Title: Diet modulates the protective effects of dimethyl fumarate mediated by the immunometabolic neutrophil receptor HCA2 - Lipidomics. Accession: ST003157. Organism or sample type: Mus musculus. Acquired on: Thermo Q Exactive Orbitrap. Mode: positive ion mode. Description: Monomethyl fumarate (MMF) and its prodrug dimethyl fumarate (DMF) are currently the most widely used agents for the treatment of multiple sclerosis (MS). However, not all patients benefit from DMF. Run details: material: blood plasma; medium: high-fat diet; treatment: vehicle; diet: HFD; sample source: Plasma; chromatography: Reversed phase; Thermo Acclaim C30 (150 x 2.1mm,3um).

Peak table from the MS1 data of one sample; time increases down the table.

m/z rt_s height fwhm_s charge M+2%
740.551 251 4.4e5 7 - -
338.341 251 4.1e5 48 1 -
576.402 252 2.2e6 9 1 -
518.321 252 1.0e6 10 - -
459.246 252 3.1e5 9 - -
836.542 252 2.5e5 14 - -
408.308 254 1.5e6 7 1 -
362.302 254 5.3e5 7 - -
771.645 254 4.6e5 5 - -
406.292 254 4.3e5 7 1 -
794.630 254 3.9e5 6 - -
1040.700 254 3.1e5 9 - -
250.177 254 2.3e5 7 - -
652.497 254 2.0e5 7 - -
936.613 254 1.8e5 9 - -
628.194 255 4.8e6 8 1 45
366.219 255 1.7e6 8 1 29
371.101 255 4.4e5 8 1 -
266.172 255 4.1e5 7 - -
1019.190 255 2.8e5 11 - -
406.329 255 2.8e5 44 - -
1152.599 255 2.3e5 7 - -
445.119 255 2.2e5 7 - -
694.465 255 2.0e5 9 - -
585.270 257 2.3e6 8 1 -
508.377 257 1.6e6 10 1 -
607.252 257 5.6e5 6 - -
299.138 257 5.0e5 6 - -
1130.616 257 4.8e5 7 1 -
629.232 257 3.2e5 6 1 -
480.381 257 3.1e5 12 1 -
388.201 257 3.0e5 8 - -
355.069 257 2.8e5 8 - -
530.357 257 2.5e5 10 - -
974.158 257 2.4e5 15 2 -
651.216 257 2.3e5 10 - -
1017.682 257 2.1e5 10 2 -
633.151 257 1.8e5 7 - -
952.648 258 2.9e5 16 2 -
440.292 258 2.4e5 10 - -
732.482 258 2.0e5 14 1 -
898.590 258 1.9e5 6 - -
995.669 258 1.8e5 17 2 -
664.455 260 2.3e5 16 1 -
560.368 262 7.9e6 10 1 5
501.295 262 1.6e6 10 1 -
576.342 262 4.7e5 11 1 -
707.507 262 2.6e5 13 1 -
951.644 262 1.7e5 15 2 -
510.392 264 1.1e7 11 1 5
489.313 264 1.5e6 9 1 -
532.374 264 1.5e6 11 1 18
511.295 264 1.2e6 9 1 -
466.329 264 8.5e5 9 1 -
520.376 264 7.6e5 11 1 -
473.300 264 5.3e5 11 1 -
469.389 264 3.5e5 11 1 -
564.402 264 3.5e5 11 1 -
602.418 264 3.4e5 14 1 -
521.421 264 3.0e5 11 - -
491.371 264 2.6e5 11 - -
561.411 264 1.8e5 19 - -
696.344 264 1.7e5 11 - -
793.628 265 2.1e6 8 1 -
710.198 265 8.6e5 10 1 39
896.615 265 7.7e5 8 1 -
771.646 265 6.8e5 8 1 -
424.282 265 6.8e5 10 1 -
362.303 265 6.6e5 10 1 -
431.384 265 6.1e5 10 1 -
536.408 265 6.1e5 11 1 22
266.172 265 5.0e5 8 - -
510.294 265 3.0e5 9 - -
250.177 265 2.5e5 10 - -
678.472 270 1.9e6 12 1 12
468.346 270 3.1e5 9 - -
700.454 270 3.0e5 12 1 -
584.430 270 2.1e5 9 1 -
788.612 270 1.9e5 12 1 -
628.435 271 3.5e5 14 1 -
503.330 274 5.7e5 14 1 -
562.424 274 5.4e5 14 - -
456.406 274 4.8e5 9 1 -
328.322 274 3.2e5 10 - -
672.462 274 3.0e5 12 - -
955.593 279 1.4e6 10 1 -
525.312 279 3.7e5 12 - -
547.294 279 3.5e5 14 - -
714.472 279 2.1e5 12 - -
563.428 279 1.8e5 14 - -
546.354 281 7.9e6 10 1 5
487.280 281 1.8e6 10 1 -
950.638 281 1.5e6 9 1 21
617.476 281 1.4e6 12 1 -
720.459 281 1.1e6 9 1 -
615.460 281 1.1e6 10 1 -
727.503 281 7.3e5 9 - -
577.484 281 7.3e5 10 1 -
698.477 281 6.2e5 9 1 -
639.458 281 6.0e5 10 1 -
705.521 281 4.9e5 10 - -
637.443 281 4.7e5 12 1 -
517.387 281 3.9e5 10 - -
694.443 281 3.7e5 6 - -
517.325 281 3.2e5 12 - -
562.328 281 2.9e5 12 - -
455.335 281 2.7e5 9 - -
539.369 281 2.6e5 9 - -
966.632 281 2.2e5 14 - -
584.406 281 2.2e5 9 - -
518.323 284 1.2e6 12 1 -
542.322 284 6.4e5 12 1 -
495.343 284 6.1e5 10 - -
459.248 284 3.7e5 12 - -
566.322 284 3.3e5 12 1 -
758.571 284 2.9e5 17 1 -
541.387 284 2.8e5 10 1 -
543.403 284 2.5e5 10 - -
339.154 284 2.4e5 12 - -
782.570 284 2.0e5 14 - -
457.961 284 1.9e5 25 - -
830.557 284 1.8e5 12 - -
780.553 284 1.8e5 14 - -
633.471 284 1.7e5 9 - -
483.249 284 1.7e5 9 - -
790.560 286 1.5e6 14 1 11
812.543 286 8.2e5 14 1 -
453.319 286 5.3e5 14 1 -
626.416 286 5.1e5 6 - -
597.450 286 2.7e5 12 - -
860.542 286 2.1e5 14 1 -
708.482 286 2.0e5 8 - -
786.602 286 1.9e5 16 1 -
578.418 288 6.0e6 11 1 6
600.400 288 3.9e6 8 1 6
515.311 288 2.3e6 8 1 -
310.310 288 1.1e6 10 1 -
590.358 288 7.6e5 8 1 -
641.463 288 6.5e5 8 - -
619.614 288 5.7e5 7 - -
642.372 288 5.6e5 10 1 -
541.326 288 4.2e5 12 - -
838.561 288 4.2e5 14 1 -
836.542 288 3.2e5 12 1 -
816.575 288 2.8e5 16 1 -
519.403 288 2.5e5 11 - -
552.448 288 1.8e5 8 - -
788.545 290 8.6e5 20 1 -
702.214 290 7.6e5 8 1 43
619.481 290 5.4e5 11 1 -
534.392 290 5.2e5 11 1 -
810.527 290 4.8e5 12 1 -
389.973 290 2.5e5 50 - -
725.520 290 2.4e5 15 1 -
963.612 290 1.7e5 32 1 -
928.597 290 1.7e5 30 - -
413.266 292 5.2e5 8 1 -
379.282 292 3.1e5 10 - -
645.497 293 2.3e5 14 - -
637.468 293 2.1e5 14 2 -
884.571 293 1.7e5 52 - -
393.298 296 2.4e6 8 1 -
412.321 296 2.1e5 8 - -
371.316 296 2.0e5 6 - -
1011.616 300 7.4e5 8 1 -
336.326 300 5.6e5 8 - -
401.341 300 3.3e5 8 - -
853.541 300 2.5e5 50 - -
836.131 300 2.4e5 18 - -
800.709 300 2.4e5 16 - -
593.442 300 2.3e5 9 2 -
1034.659 300 2.1e5 16 - -
319.299 300 2.1e5 7 - -
809.915 300 2.0e5 26 - -
809.715 300 2.0e5 44 - -
358.308 300 2.0e5 7 - -
862.549 300 1.9e5 47 - -
809.514 300 1.9e5 54 - -
1027.593 300 1.9e5 10 - -
783.300 300 1.8e5 53 - -
827.125 300 1.8e5 20 - -
818.721 300 1.7e5 23 - -
853.942 300 1.7e5 40 - -
836.331 300 1.7e5 41 - -
604.434 301 2.5e6 9 1 7
999.578 301 2.4e6 8 1 23
473.318 301 1.7e6 8 1 -
511.283 301 1.5e6 10 1 -
369.351 301 1.4e6 8 - -
1006.663 301 1.1e6 8 1 -
552.310 301 1.0e6 10 1 -
579.271 301 8.1e5 10 1 -
1067.565 301 6.9e5 10 - -
647.259 301 6.7e5 12 1 -
495.300 301 5.3e5 10 - -
814.561 301 4.7e5 24 1 -
1135.552 301 3.2e5 8 - -
617.476 301 3.0e5 12 1 -
368.425 301 2.6e5 8 - -
800.910 301 2.5e5 22 - -
818.521 301 2.3e5 37 - -
715.246 301 2.3e5 12 1 -
878.269 301 2.3e5 10 - -
511.376 301 2.3e5 13 1 -
443.103 301 2.2e5 14 - -
952.605 301 1.9e5 23 - -
995.630 301 1.9e5 12 1 -
856.288 301 1.8e5 12 - -
818.319 301 1.8e5 24 - -
845.137 301 1.7e5 20 - -
791.904 301 1.7e5 25 - -
631.165 303 3.0e5 10 1 -
549.417 303 2.8e5 8 - -
1023.656 303 2.6e5 28 - -
835.929 303 2.5e5 24 - -
792.105 303 2.4e5 30 - -
893.572 303 2.3e5 35 - -
1080.799 303 2.3e5 7 - -
827.526 303 2.1e5 67 - -
783.099 303 2.0e5 22 - -
774.293 303 2.0e5 22 - -
844.936 303 2.0e5 21 - -
774.494 303 1.8e5 29 - -
957.363 303 1.7e5 18 - -
559.473 303 1.7e5 19 - -
489.314 305 2.4e5 6 - -
992.747 312 2.4e5 9 1 -
871.553 312 2.1e5 40 - -
908.324 312 2.0e5 18 2 -
934.642 313 4.9e6 8 1 17
955.571 313 4.6e6 8 1 26
939.597 313 4.3e6 8 1 23
980.383 313 4.4e5 34 - -
536.408 313 4.0e5 12 1 -
897.569 313 3.1e5 26 - -
948.721 313 3.0e5 7 - -
946.611 313 2.9e5 36 - -
990.637 313 2.9e5 30 - -
902.585 313 2.8e5 36 - -
979.629 313 2.6e5 39 - -
426.337 313 2.6e5 8 - -
919.584 313 2.4e5 17 1 -
1138.729 313 2.1e5 22 - -
1045.922 313 2.1e5 23 2 -
875.559 313 2.0e5 50 - -
876.570 313 1.9e5 32 - -
897.318 313 1.9e5 15 2 -
935.351 313 1.9e5 14 - -
880.568 313 1.8e5 86 - -
930.594 313 1.8e5 64 - -
1028.660 313 1.7e5 20 - -
947.364 315 4.1e5 44 - -
1024.159 315 3.7e5 24 - -
1036.423 315 3.3e5 27 - -
904.695 315 2.9e5 9 - -
968.624 315 2.9e5 60 - -
1023.908 315 2.7e5 46 2 -
1057.179 315 2.2e5 20 2 -
1068.941 315 1.9e5 21 - -
1025.417 317 3.9e5 29 - -
990.888 317 3.8e5 32 2 -
1012.901 317 3.6e5 30 2 -
1035.165 317 2.9e5 30 2 -
1034.915 317 2.6e5 21 2 -
1046.172 317 2.3e5 52 - -
886.563 317 1.8e5 17 2 -
592.434 319 5.9e5 13 1 -
1050.675 319 1.7e5 36 - -
566.419 320 1.3e6 12 1 -
958.119 320 5.0e5 46 - -
991.139 320 4.6e5 36 - -
1002.145 320 3.9e5 32 - -
1013.152 320 3.8e5 32 - -
1047.179 320 3.5e5 25 - -
1001.895 320 3.5e5 39 2 -
1024.663 320 3.4e5 34 2 -
860.668 320 3.0e5 9 - -
588.401 320 2.1e5 11 - -
1058.436 320 1.8e5 23 - -
538.424 322 4.3e6 12 1 6
564.440 322 1.2e6 14 1 -
560.406 322 5.7e5 12 1 -
1003.404 322 5.1e5 32 - -
1024.915 322 5.1e5 29 1 -
1014.411 322 4.5e5 31 - -
1035.921 322 4.1e5 29 1 -
979.882 322 4.1e5 39 - -
957.868 322 4.1e5 35 2 -
1036.173 322 3.9e5 30 2 -
936.357 322 3.8e5 46 - -
925.351 322 3.7e5 49 - -
816.642 322 3.2e5 9 - -
1046.928 322 3.2e5 23 2 -
494.361 322 3.0e5 9 - -
935.603 322 2.7e5 43 - -
877.076 322 2.1e5 50 - -
832.547 322 1.8e5 34 - -
424.321 324 2.0e5 7 - -
981.391 326 5.2e5 38 - -
1013.656 326 4.3e5 36 2 -
866.069 326 2.3e5 53 - -
981.140 327 7.6e5 34 1 -
991.895 327 7.3e5 32 - -
1003.153 327 6.0e5 31 - -
980.133 327 5.2e5 34 - -
991.643 327 5.0e5 36 2 -
1013.908 327 4.9e5 32 1 -
969.126 327 4.8e5 41 - -
947.113 327 4.5e5 45 - -
936.106 327 4.5e5 48 - -
968.875 327 4.3e5 39 2 -
935.855 327 3.8e5 43 - -
772.616 327 3.0e5 9 - -
855.063 327 2.3e5 57 - -
1012.651 327 2.2e5 58 - -
870.068 327 2.1e5 53 - -
899.088 327 1.8e5 47 - -
649.385 327 1.7e5 6 - -
557.457 327 1.7e5 51 - -
1002.901 329 5.7e5 35 - -
700.493 329 4.4e5 14 1 -
510.452 329 4.1e5 10 1 -
924.849 329 3.7e5 45 - -
981.894 329 1.9e5 32 - -
496.377 331 3.0e5 8 - -
728.590 331 2.2e5 6 - -
969.630 333 5.5e5 45 2 -
992.397 333 5.1e5 34 - -
776.234 333 2.8e5 9 1 -
902.835 333 2.5e5 49 2 -
810.784 333 1.7e5 32 - -
958.875 334 7.5e5 37 2 -
590.455 334 7.3e5 12 1 20
959.127 334 7.0e5 34 1 -
980.889 334 6.2e5 35 - -
948.121 334 6.2e5 37 2 -
980.637 334 6.1e5 38 1 -
484.436 334 6.0e5 12 1 -
946.862 334 4.1e5 43 - -
937.618 334 3.0e5 30 - -
914.345 334 3.0e5 49 - -
924.597 334 2.5e5 46 - -
1045.677 334 2.2e5 38 - -
992.900 334 1.9e5 31 - -
575.468 334 1.9e5 41 - -
969.882 336 7.2e5 37 2 -
947.869 336 6.4e5 39 2 -
914.094 336 4.3e5 38 - -
959.630 336 3.0e5 44 - -
903.087 336 2.9e5 47 - -
892.080 336 2.8e5 43 - -
1030.673 336 1.7e5 48 3 -
684.563 338 1.9e5 8 - -
774.565 340 8.2e5 24 1 -
936.863 340 6.6e5 37 2 -
925.856 340 5.9e5 35 2 -
947.617 340 5.3e5 45 1 -
936.610 340 4.8e5 47 2 -
925.100 340 3.8e5 43 2 -
1001.651 340 3.4e5 43 - -
910.598 340 2.2e5 49 2 -
881.074 340 2.2e5 51 - -
431.388 340 2.2e5 7 - -
921.602 340 1.9e5 49 2 -
1015.998 340 1.8e5 22 3 -
651.385 341 1.4e6 10 1 -
624.448 341 1.2e6 13 1 -
441.298 341 5.8e5 33 1 -
926.108 341 5.3e5 32 - -
914.849 341 4.9e5 33 2 -
629.403 341 4.8e5 10 1 -
913.842 341 3.1e5 47 - -
473.324 341 2.8e5 9 - -
719.373 341 2.5e5 7 - -
1214.121 341 2.4e5 28 - -
787.360 341 2.4e5 7 - -
877.831 341 2.2e5 54 2 -
892.331 341 2.2e5 51 1 -
309.279 341 1.9e5 89 - -
1213.451 341 1.7e5 44 1 -
647.513 343 2.1e6 12 1 -
915.102 343 5.3e5 32 - -
903.843 343 4.0e5 39 2 -
926.611 343 2.4e5 31 - -
899.339 343 2.2e5 50 1 -
925.523 343 2.0e5 16 - -
957.296 343 2.0e5 32 3 -
971.971 343 1.8e5 39 3 -
669.495 345 1.5e6 9 1 -
755.561 345 8.4e5 9 1 -
796.550 345 7.7e5 15 1 -
820.549 345 7.4e5 14 1 -
782.498 345 7.2e5 12 1 -
760.517 345 6.4e5 9 - -
816.576 345 6.4e5 31 1 -
818.591 345 5.2e5 26 1 -
780.554 345 5.0e5 14 1 -
840.577 345 4.7e5 16 - -
842.592 345 4.7e5 48 1 -
822.564 345 4.5e5 9 1 -
